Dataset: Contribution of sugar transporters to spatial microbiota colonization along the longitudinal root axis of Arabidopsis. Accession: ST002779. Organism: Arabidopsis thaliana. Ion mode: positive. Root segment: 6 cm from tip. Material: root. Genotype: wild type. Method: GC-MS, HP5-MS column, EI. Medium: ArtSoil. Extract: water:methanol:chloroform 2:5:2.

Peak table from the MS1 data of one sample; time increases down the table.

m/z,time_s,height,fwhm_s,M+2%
117.034,1470,6.8e3,5,-
245.102,1470,6.2e3,3,-
155.075,1470,6.0e3,3,-
133.041,1470,5.7e3,4,-
324.979,1470,4.6e3,57,-
81.031,1470,3.7e3,4,-
156.002,1470,3.2e3,31,-
190.073,1470,2.8e3,3,-
305.132,1470,7.2e3,3,-
365.154,1470,4.7e3,3,-
306.136,1470,3.6e3,4,-
192.989,1470,4.1e3,13,-
207.154,1470,3.1e3,19,-
328.021,1471,3.3e3,10,-
346.084,1471,2.8e3,1,-
225.036,1471,2.9e3,25,-
327.015,1472,9.3e3,10,-
403.028,1473,2.9e3,15,-
327.023,1473,8.9e3,2,-
133.010,1478,9.1e3,5,-
452.195,1478,5.7e3,2,-
271.109,1478,1.4e4,3,14
129.033,1478,8.0e3,4,-
232.086,1478,6.5e3,3,-
684.248,1478,4.8e3,3,39
160.036,1478,3.5e3,2,-
450.197,1478,2.4e4,3,-
169.063,1478,1.9e4,3,10
243.115,1478,1.5e4,3,-
218.095,1478,9.6e3,3,-
117.034,1478,6.0e3,4,-
331.144,1478,5.8e3,3,-
190.065,1478,4.5e3,3,-
388.127,1478,3.3e3,2,-
229.101,1478,3.1e3,3,-
305.131,1479,3.9e3,4,-
245.103,1479,3.6e3,3,-
249.072,1479,3.6e3,3,-
234.056,1479,2.9e3,2,-
133.040,1479,4.7e3,2,-
